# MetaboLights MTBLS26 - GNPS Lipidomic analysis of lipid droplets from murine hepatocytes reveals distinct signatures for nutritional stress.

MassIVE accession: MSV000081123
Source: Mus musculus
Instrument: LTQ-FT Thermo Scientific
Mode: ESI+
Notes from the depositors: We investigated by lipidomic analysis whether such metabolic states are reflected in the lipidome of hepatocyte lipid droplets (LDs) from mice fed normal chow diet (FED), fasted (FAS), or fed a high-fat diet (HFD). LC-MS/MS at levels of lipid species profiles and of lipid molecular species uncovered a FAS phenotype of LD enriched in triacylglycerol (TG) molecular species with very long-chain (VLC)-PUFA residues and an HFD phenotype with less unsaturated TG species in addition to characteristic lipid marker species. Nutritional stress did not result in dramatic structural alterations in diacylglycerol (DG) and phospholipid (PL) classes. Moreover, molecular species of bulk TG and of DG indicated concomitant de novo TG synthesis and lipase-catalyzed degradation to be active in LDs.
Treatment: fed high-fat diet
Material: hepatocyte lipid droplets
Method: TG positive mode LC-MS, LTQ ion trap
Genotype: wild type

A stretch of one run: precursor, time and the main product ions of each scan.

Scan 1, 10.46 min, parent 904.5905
- 286.818 6
- 365.273 4
- 486.169 30
- 493.909 6
- 599.460 100
- 697.129 12
- 784.136 11
- 803.142 10
- 816.132 12
- 817.434 29
- 824.273 4
- 836.562 22
- 881.455 5

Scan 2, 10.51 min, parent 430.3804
- 120.914 8
- 136.112 13
- 137.125 5
- 164.001 80
- 165.015 100
- 166.124 14
- 177.138 5
- 191.082 5
- 205.124 83
- 219.119 5
- 311.247 16
- 340.969 16
- 341.951 51
- 387.377 18
- 412.351 10

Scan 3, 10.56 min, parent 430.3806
- 121.050 8
- 136.121 8
- 137.095 4
- 163.964 74
- 164.970 100
- 166.089 11
- 187.192 4
- 191.103 4
- 205.051 80
- 219.126 5
- 311.346 18
- 341.036 17
- 341.953 43
- 343.067 4
- 387.286 16
- 412.439 6

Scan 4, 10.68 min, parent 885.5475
- 234.091 6
- 439.364 5
- 447.496 8
- 622.590 12
- 625.810 29
- 672.818 4
- 699.601 29
- 700.598 100
- 731.316 12
- 744.364 5
- 786.455 4
- 798.687 9
- 816.818 5
- 833.636 4
- 867.596 17

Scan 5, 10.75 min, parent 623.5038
- 143.104 9
- 152.097 17
- 153.101 20
- 155.126 26
- 161.101 27
- 169.042 14
- 171.129 26
- 181.172 15
- 183.087 9
- 184.996 15
- 199.098 18
- 239.030 12
- 247.256 13
- 293.181 10
- 313.314 100
- 337.308 15
- 349.292 13
- 367.104 21
- 563.730 9
- 565.408 9
- 567.412 26
- 605.333 26

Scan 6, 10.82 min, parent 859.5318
- 208.003 15
- 269.136 6
- 343.054 8
- 576.329 8
- 599.607 31
- 652.497 7
- 673.635 20
- 674.616 93
- 757.226 12
- 771.393 36
- 772.498 100
- 783.097 24
- 804.770 15
- 808.857 8
- 840.411 6
- 841.764 22

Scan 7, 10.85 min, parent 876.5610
- 693.541 8
- 789.532 29
- 808.560 100
- 817.513 30
- 818.475 21
- 831.404 5
- 853.447 15

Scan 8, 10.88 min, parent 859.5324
- 207.997 39
- 269.234 9
- 283.039 47
- 313.228 20
- 455.413 14
- 505.277 17
- 537.499 10
- 599.499 32
- 652.455 5
- 673.543 46
- 674.605 100
- 761.909 4
- 771.388 37
- 772.473 55
- 785.000 6
- 811.135 11
- 812.727 5
- 840.727 4
- 841.317 10
- 842.271 15
- 845.960 11

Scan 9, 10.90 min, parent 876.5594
- 608.854 5
- 693.495 8
- 694.784 5
- 789.512 24
- 808.572 100
- 817.470 48
- 818.502 5
- 858.410 4

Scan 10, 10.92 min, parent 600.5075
- 203.173 6
- 269.264 5
- 270.248 5
- 313.174 100
- 314.247 74
- 583.299 11

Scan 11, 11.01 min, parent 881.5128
- 282.932 51
- 621.518 100
- 639.387 6
- 793.442 57
- 794.562 51

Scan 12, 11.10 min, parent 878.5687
- 227.131 7
- 550.227 10
- 568.229 6
- 677.320 5
- 791.360 100
- 809.730 9
- 810.375 53
- 819.220 7
- 832.453 11
- 852.226 11
- 860.097 10
- 861.451 11

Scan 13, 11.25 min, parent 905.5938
- 286.985 39
- 599.182 5
- 600.450 100
- 785.451 11
- 818.505 8
- 837.316 12
- 837.818 5
- 839.233 9
- 846.325 8
- 860.457 16
- 887.770 8

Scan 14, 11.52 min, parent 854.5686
- 529.229 10
- 544.500 10
- 568.271 16
- 570.273 4
- 598.236 8
- 669.312 8
- 767.501 100
- 782.048 7
- 786.507 16
- 793.681 6
- 808.036 8

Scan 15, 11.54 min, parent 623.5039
- 155.094 16
- 157.046 12
- 159.173 14
- 165.122 11
- 167.099 11
- 169.125 17
- 171.089 15
- 173.011 11
- 181.138 10
- 185.100 21
- 187.143 15
- 197.040 13
- 199.129 21
- 201.040 16
- 209.145 11
- 211.166 10
- 221.154 11
- 223.113 12
- 313.283 100
- 337.317 26
- 339.248 9
- 567.321 48

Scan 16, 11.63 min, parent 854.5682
- 485.455 5
- 525.909 4
- 550.318 18
- 572.417 7
- 634.182 5
- 669.404 7
- 743.229 7
- 766.222 9
- 767.360 100
- 794.364 4
- 795.338 56
- 796.788 24
- 798.182 4
- 835.917 32

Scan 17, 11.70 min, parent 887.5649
- 343.364 5
- 627.421 100
- 649.406 11
- 701.412 9
- 702.227 12
- 725.508 12
- 802.182 5
- 819.453 19
- 819.953 13
- 829.727 6
- 843.679 9
- 844.400 37
- 871.503 10

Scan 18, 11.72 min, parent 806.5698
- 184.008 100
- 621.288 8
- 665.366 7
- 719.523 11
- 747.689 6
- 748.365 15
- 789.219 7

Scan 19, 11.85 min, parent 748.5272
- 266.199 9
- 364.227 100
- 385.164 24
- 730.529 15

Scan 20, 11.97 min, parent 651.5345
- 155.064 10
- 169.094 12
- 171.108 18
- 173.145 8
- 183.078 16
- 185.135 15
- 197.022 16
- 199.122 9
- 201.076 9
- 209.168 8
- 211.185 12
- 213.055 10
- 223.211 8
- 225.199 9
- 227.208 13
- 237.141 7
- 253.227 7
- 265.273 8
- 267.094 12
- 293.282 8
- 341.238 100
- 367.184 12

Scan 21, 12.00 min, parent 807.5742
- 183.981 100
- 185.077 10
- 487.295 5
- 551.287 4
- 552.278 19
- 720.587 5
- 749.440 6

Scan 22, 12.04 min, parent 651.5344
- 153.010 9
- 157.047 12
- 159.176 15
- 169.084 13
- 171.005 17
- 173.104 8
- 181.065 9
- 183.113 14
- 185.152 11
- 195.213 9
- 197.091 12
- 199.164 8
- 201.144 9
- 207.174 8
- 209.142 10
- 211.141 14
- 213.082 8
- 225.031 14
- 227.099 15
- 293.296 11
- 341.243 100
- 367.268 14

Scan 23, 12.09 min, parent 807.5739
- 183.997 100
- 184.930 15
- 552.296 17
- 720.402 5
- 765.540 5

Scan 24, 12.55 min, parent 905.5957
- 577.507 8
- 817.456 13
- 836.861 9
- 837.509 100
- 845.674 8
- 861.864 16

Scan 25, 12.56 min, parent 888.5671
- 283.022 49
- 406.231 11
- 492.720 23
- 496.000 6
- 522.046 15
- 538.818 6
- 625.364 7
- 627.828 65
- 628.513 83
- 673.601 14
- 703.545 6
- 706.675 11
- 766.329 15
- 781.557 26
- 801.460 30
- 803.364 5
- 820.571 100
- 828.469 100
- 830.543 37
- 838.949 18
- 842.273 19
- 844.692 12

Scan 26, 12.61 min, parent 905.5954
- 575.140 4
- 662.672 5
- 818.552 12
- 820.232 5
- 837.512 100
- 845.321 6
- 847.412 11
- 851.871 6
- 859.323 5

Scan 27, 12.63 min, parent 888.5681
- 283.046 17
- 288.130 11
- 343.319 11
- 344.369 26
- 584.000 5
- 603.455 4
- 619.135 10
- 628.442 97
- 701.399 11
- 703.401 8
- 798.950 8
- 820.445 45
- 828.476 100
- 830.360 47
- 845.678 10
- 870.074 22

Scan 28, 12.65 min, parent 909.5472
- 282.974 39
- 341.229 4
- 627.497 10
- 649.433 100

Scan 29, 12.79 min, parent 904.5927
- 575.180 4
- 620.364 11
- 816.474 9
- 817.540 100
- 819.592 4
- 836.525 79
- 845.367 5

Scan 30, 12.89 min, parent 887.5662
- 282.943 33
- 627.495 78
- 673.320 10
- 681.408 6
- 772.586 9
- 780.408 7
- 800.317 6
- 819.618 29
- 826.364 4
- 828.169 16
- 829.384 100
- 869.501 21

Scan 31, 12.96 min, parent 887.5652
- 283.071 31
- 518.412 5
- 627.717 32
- 749.861 5
- 819.450 13
- 819.957 7
- 829.459 100
- 837.521 10
- 856.675 5
- 859.492 7
- 869.673 6

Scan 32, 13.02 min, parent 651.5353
- 154.989 11
- 157.031 9
- 159.073 8
- 161.124 8
- 164.974 10
- 169.043 13
- 171.004 12
- 173.051 10
- 181.091 10
- 183.045 13
- 185.038 13
- 195.101 10
- 197.088 12
- 199.148 10
- 201.175 11
- 209.037 9
- 211.077 12
- 213.185 9
- 223.134 11
- 225.154 8
- 267.239 8
- 341.298 100

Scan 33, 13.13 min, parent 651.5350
- 155.099 9
- 157.049 8
- 158.953 10
- 167.000 8
- 168.997 13
- 171.029 14
- 181.138 10
- 183.116 14
- 184.996 15
- 187.020 9
- 195.106 7
- 197.180 10
- 199.059 11
- 201.050 8
- 209.146 9
- 211.075 11
- 213.082 9
- 223.130 8
- 225.051 11
- 239.140 8
- 267.176 7
- 341.290 100

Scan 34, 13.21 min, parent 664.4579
- 551.260 7
- 552.229 24
- 607.243 12
- 608.213 100

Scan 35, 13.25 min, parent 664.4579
- 551.266 7
- 552.246 24
- 607.342 15
- 608.238 100

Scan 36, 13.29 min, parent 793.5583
- 465.236 16
- 509.182 36
- 651.506 6
- 652.449 100

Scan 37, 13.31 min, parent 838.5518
- 552.334 5
- 553.325 6
- 651.526 7
- 652.435 17
- 653.419 100
- 740.678 11
- 795.497 5

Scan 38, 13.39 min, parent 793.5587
- 465.204 22
- 509.193 37
- 651.320 6
- 652.456 100

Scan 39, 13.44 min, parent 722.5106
- 254.998 16
- 352.769 21
- 354.000 7
- 428.403 13
- 438.491 22
- 485.364 5
- 663.467 100
- 679.307 73

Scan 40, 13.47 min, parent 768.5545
- 301.138 5
- 310.221 5
- 313.226 4
- 341.147 6
- 485.419 16
- 486.495 7
- 599.568 22
- 627.389 100
- 725.455 80
- 726.543 7
- 750.228 5

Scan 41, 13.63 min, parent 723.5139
- 256.000 5
- 323.315 8
- 426.320 10
- 431.313 9
- 558.455 5
- 608.315 8
- 617.497 10
- 625.364 4
- 664.396 100
- 680.596 11
- 695.631 15

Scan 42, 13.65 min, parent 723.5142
- 255.322 22
- 392.909 5
- 608.365 21
- 615.636 5
- 625.545 5
- 655.636 4
- 663.000 5
- 663.502 9
- 664.228 100
- 680.526 16
- 705.136 20
- 705.727 5

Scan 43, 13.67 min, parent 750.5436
- 283.093 24
- 322.097 28
- 323.182 6
- 390.424 67
- 401.403 12
- 412.412 11
- 422.223 12
- 496.999 26
- 570.569 48
- 585.230 14
- 585.778 29
- 586.684 20
- 588.633 20
- 636.545 6
- 643.732 71
- 644.619 28
- 649.415 12
- 692.593 11
- 697.497 14
- 704.497 11
- 707.353 100
- 732.413 59

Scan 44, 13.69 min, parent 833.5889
- 745.547 7
- 746.503 100
- 815.709 11

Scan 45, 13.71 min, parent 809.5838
- 183.965 100
- 185.102 20
- 186.104 13
- 629.282 6

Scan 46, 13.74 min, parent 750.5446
- 283.091 6
- 390.340 100
- 412.240 31
- 464.321 19
- 465.455 5
- 561.909 6
- 570.273 7
- 586.600 40
- 588.091 6
- 588.647 89
- 589.636 6
- 626.727 7
- 643.772 13
- 644.592 29
- 692.587 21
- 707.131 47
- 707.636 37
- 731.645 20
- 732.503 13
- 733.683 15

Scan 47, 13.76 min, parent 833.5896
- 230.048 4
- 504.378 9
- 551.406 5
- 670.754 11
- 745.403 16
- 746.526 100
- 773.488 11
- 815.456 17

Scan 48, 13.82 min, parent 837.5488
- 373.281 15
- 374.232 10
- 443.316 4
- 487.270 20
- 488.259 32
- 508.368 28
- 509.334 24
- 552.237 53
- 553.297 100
- 651.582 7
- 652.438 96
- 692.524 9
- 739.508 24
- 769.357 4
- 794.505 55

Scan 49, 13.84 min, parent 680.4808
- 184.014 9
- 301.182 10
- 341.324 4
- 495.246 14
- 567.357 6
- 657.505 9
- 662.732 20
- 663.310 100
- 671.600 5

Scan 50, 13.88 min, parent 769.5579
- 463.549 7
- 465.205 18
- 485.173 22
- 577.135 8
- 628.572 100
- 645.531 27
- 671.770 5
- 726.372 16

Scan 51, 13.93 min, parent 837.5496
- 373.227 7
- 374.172 11
- 443.368 8
- 444.316 10
- 487.294 20
- 488.294 40
- 508.336 39
- 509.292 34
- 530.412 7
- 552.250 73
- 553.288 100
- 651.600 6
- 652.517 62
- 739.586 14
- 794.393 44

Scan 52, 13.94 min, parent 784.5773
- 183.979 100
- 184.945 24
- 186.047 7
- 283.272 11
- 741.463 5

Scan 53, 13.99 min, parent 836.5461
- 373.244 18
- 443.289 8
- 487.170 34
- 508.194 27
- 509.294 6
- 552.195 100
- 738.460 6
- 793.014 5
- 793.579 26

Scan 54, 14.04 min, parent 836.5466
- 373.135 15
- 443.257 10
- 487.201 35
- 508.217 35
- 509.264 4
- 530.282 6
- 552.223 100
- 651.420 5
- 793.410 32

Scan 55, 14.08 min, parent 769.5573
- 465.228 8
- 485.223 7
- 487.507 9
- 628.521 100
- 645.454 28
- 664.042 9
- 726.727 5
- 748.236 12
- 751.671 9

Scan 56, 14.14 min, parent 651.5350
- 155.010 9
- 156.960 11
- 159.022 8
- 167.105 9
- 168.986 15
- 171.000 15
- 172.995 11
- 181.000 10
- 183.139 11
- 185.071 10
- 195.110 8
- 197.146 11
- 199.173 13
- 201.188 11
- 209.141 10
- 211.105 10
- 213.037 11
- 225.065 10
- 239.124 9
- 253.196 8
- 341.252 100
- 367.159 9

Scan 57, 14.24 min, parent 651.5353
- 155.006 10
- 156.950 11
- 159.002 9
- 164.961 13
- 169.037 15
- 171.102 15
- 181.107 8
- 183.116 14
- 185.045 12
- 187.030 7
- 195.017 9
- 197.071 15
- 199.163 10
- 201.054 11
- 211.175 9
- 213.159 8
- 223.201 9
- 225.014 7
- 239.126 9
- 267.167 9
- 341.258 100
- 367.249 8

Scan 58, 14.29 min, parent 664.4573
- 551.218 10
- 552.202 26
- 607.346 37
- 608.254 100

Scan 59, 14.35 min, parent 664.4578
- 551.312 16
- 552.228 25
- 607.306 59
- 608.238 100

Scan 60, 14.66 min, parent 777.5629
- 295.309 6
- 386.390 21
- 392.294 100
- 393.435 98
- 636.593 8
- 675.502 7
- 719.222 6
- 734.570 35

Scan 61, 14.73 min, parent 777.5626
- 294.233 11
- 309.381 6
- 359.224 5
- 385.264 15
- 386.232 29
- 392.248 100
- 393.386 96
- 473.455 4
- 734.398 8
- 759.446 32

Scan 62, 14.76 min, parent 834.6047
- 208.048 5
- 309.248 5
- 550.448 4
- 651.821 5
- 747.545 100
- 816.650 6

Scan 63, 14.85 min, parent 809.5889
- 183.996 100
- 185.092 18
- 283.292 5
- 481.392 4
- 526.637 4
- 628.493 17
- 629.664 6
